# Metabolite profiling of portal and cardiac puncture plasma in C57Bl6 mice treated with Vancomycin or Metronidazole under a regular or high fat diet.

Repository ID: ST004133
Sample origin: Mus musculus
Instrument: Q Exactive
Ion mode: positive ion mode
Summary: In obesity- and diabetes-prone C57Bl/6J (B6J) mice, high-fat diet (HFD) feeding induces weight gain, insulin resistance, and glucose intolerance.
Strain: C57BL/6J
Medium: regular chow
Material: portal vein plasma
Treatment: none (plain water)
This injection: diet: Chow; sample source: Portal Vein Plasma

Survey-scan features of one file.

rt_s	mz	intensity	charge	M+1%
684	118.064	1.8e5	-	-
685	135.101	2.3e5	-	-
685	132.101	2.2e5	-	-
685	102.127	2.2e6	-	-
686	79.021	2.8e6	-	-
687	75.099	3.9e5	-	-
687	139.122	2.2e5	1	11
690	102.127	2.1e6	-	-
690	75.099	4.7e5	-	-
690	79.021	2.8e6	-	-
690	125.985	8.1e5	-	-
691	357.247	6.4e5	-	-
692	179.127	1.5e6	2	18
694	79.021	2.9e6	-	-
695	125.985	8.4e5	-	-
696	167.012	7.4e5	-	-
697	125.985	7.7e5	-	-
699	102.127	2.2e6	-	-
699	125.985	8.3e5	-	-
699	171.148	6.0e5	-	-
699	75.099	4.5e5	1	3
699	135.101	2.3e5	-	-
699	79.021	2.7e6	-	-
701	125.985	8.0e5	-	-
702	167.012	7.1e5	-	-
703	167.012	7.0e5	-	-
704	102.127	2.1e6	-	-
707	185.127	2.0e5	-	-
707	79.021	2.8e6	-	-
708	102.127	2.1e6	-	-
708	171.184	4.8e5	-	-
709	146.164	5.7e5	-	-
712	125.985	7.9e5	-	-
712	135.101	2.2e5	-	-
712	79.021	2.9e6	-	-
713	102.127	2.1e6	-	-
715	79.021	2.8e6	-	-
715	102.127	2.1e6	-	-
717	132.101	2.1e5	-	-
717	125.985	7.9e5	-	-
717	135.101	2.2e5	-	-
718	102.127	2.1e6	-	-
718	125.985	8.1e5	-	-
719	79.021	2.9e6	-	-
721	79.021	2.8e6	-	-
723	135.101	2.1e5	-	-
723	132.101	2.1e5	-	-
724	167.012	6.9e5	-	-
725	118.064	2.0e5	-	-
726	79.021	2.9e6	-	-
726	102.127	2.1e6	-	-
727	173.077	2.4e5	-	-
728	135.101	2.3e5	-	-
728	171.148	5.6e5	-	-
730	79.021	2.9e6	-	-
730	167.012	7.4e5	-	-
730	135.101	2.0e5	-	-
730	102.127	2.1e6	-	-
731	75.100	3.8e5	-	-
733	143.153	2.9e5	-	-
734	79.021	2.8e6	-	-
734	167.012	7.2e5	-	-
734	146.164	6.6e5	-	-
736	75.099	4.7e5	-	-
737	102.127	2.0e6	-	-
737	125.985	7.8e5	-	-
738	79.021	2.7e6	-	-
738	167.012	7.1e5	-	-
739	79.021	2.8e6	-	-
739	102.127	2.0e6	-	-
739	171.148	5.8e5	-	-
740	143.153	2.7e5	-	-
742	79.021	2.9e6	-	-
742	102.127	2.1e6	-	-
742	167.012	7.0e5	-	-
742	79.021	2.8e6	-	-
747	102.127	1.9e6	-	-
747	79.021	2.6e6	-	-
747	171.148	5.9e5	-	-
748	102.127	1.9e6	-	-
749	79.021	2.8e6	-	-
750	102.127	2.0e6	-	-
750	125.985	8.1e5	-	-
750	167.012	6.7e5	-	-
753	79.021	2.8e6	-	-
753	125.985	7.1e5	-	-
756	79.021	2.8e6	-	-
756	102.127	2.0e6	-	-
756	125.985	7.7e5	-	-
757	75.099	4.4e5	-	-
758	167.012	6.9e5	-	-
759	79.021	2.3e6	-	-
760	171.148	5.4e5	-	-
763	79.021	2.8e6	-	-
763	102.127	1.9e6	-	-
765	135.101	2.3e5	-	-
766	128.070	1.8e5	-	-
767	79.021	2.9e6	-	-
768	102.127	1.9e6	-	-
768	100.075	1.9e5	-	-
770	79.021	2.8e6	-	-
770	102.127	2.0e6	-	-
774	320.603	1.8e5	-	-
775	125.985	7.2e5	-	-
776	167.012	6.6e5	-	-
776	126.054	2.3e5	-	-
776	79.021	2.7e6	-	-
776	125.985	7.3e5	-	-
780	79.021	2.7e6	-	-
782	167.012	6.5e5	-	-
782	79.021	2.5e6	-	-
783	135.101	2.4e5	-	-
785	79.021	2.7e6	-	-
786	167.012	6.8e5	-	-
788	79.021	2.7e6	-	-
788	102.127	1.9e6	-	-
788	125.985	6.8e5	-	-
789	135.101	2.3e5	-	-
789	167.012	6.3e5	-	-
789	214.077	1.7e5	-	-
792	125.985	6.9e5	-	-
792	171.148	6.1e5	-	-
792	102.127	1.9e6	-	-
793	79.021	2.6e6	-	-
794	102.127	1.9e6	-	-
794	167.012	6.2e5	-	-
796	125.985	7.7e5	-	-
797	79.021	2.6e6	-	-
797	102.127	2.0e6	-	-
797	79.021	2.5e6	-	-
798	151.625	4.6e5	2	16
799	118.064	1.8e5	-	-
800	171.148	5.6e5	-	-
800	102.127	1.9e6	-	-
803	79.021	2.2e6	-	-
806	125.985	7.3e5	-	-
806	167.012	6.5e5	-	-
807	171.148	5.3e5	-	-
809	79.021	2.6e6	-	-
810	171.148	5.5e5	-	-
810	79.021	2.4e6	-	-
812	79.021	2.2e6	-	-
812	79.021	2.5e6	-	-
812	132.101	1.8e5	-	-
815	125.985	7.1e5	-	-
815	171.148	5.4e5	-	-
816	79.021	2.5e6	-	-
816	102.127	1.9e6	-	-
816	79.021	2.2e6	-	-
821	167.012	6.5e5	-	-
822	125.985	7.2e5	-	-
822	132.101	2.0e5	-	-
823	102.127	1.9e6	-	-
823	171.148	5.6e5	-	-
824	79.021	2.3e6	-	-
825	79.021	2.4e6	-	-
826	171.148	5.3e5	-	-
830	129.101	3.1e5	1	7
833	79.021	2.4e6	-	-
833	125.985	7.0e5	-	-
833	100.075	1.8e5	-	-
835	171.148	5.4e5	-	-
840	79.021	2.4e6	-	-
840	102.127	1.8e6	-	-
840	171.148	5.6e5	-	-
843	135.101	2.3e5	-	-
846	167.012	6.6e5	-	-
847	75.099	4.6e5	-	-
848	135.101	2.3e5	-	-
848	171.148	5.6e5	-	-
850	171.148	5.4e5	-	-
852	125.985	7.0e5	-	-
852	102.127	1.9e6	-	-
855	75.100	3.4e5	-	-
856	79.021	2.0e6	-	-
858	259.145	1.9e5	-	-
858	132.101	1.9e5	-	-
861	143.153	2.7e5	-	-
862	102.127	1.8e6	-	-
865	171.148	5.6e5	-	-
865	79.021	2.0e6	-	-
868	79.021	2.2e6	-	-
868	167.012	6.4e5	-	-
868	102.127	1.8e6	-	-
869	125.985	6.8e5	-	-
870	125.985	6.7e5	-	-
872	79.021	2.0e6	-	-
873	132.101	1.9e5	-	-
873	75.099	4.1e5	-	-
874	75.099	3.9e5	-	-
874	100.075	2.0e5	-	-
875	79.021	2.1e6	-	-
876	171.148	5.6e5	-	-
877	102.127	1.8e6	-	-
877	167.012	6.7e5	-	-
877	143.153	2.8e5	-	-
878	135.101	2.2e5	-	-
879	79.021	2.1e6	-	-
881	102.127	1.9e6	-	-
881	125.985	7.6e5	-	-
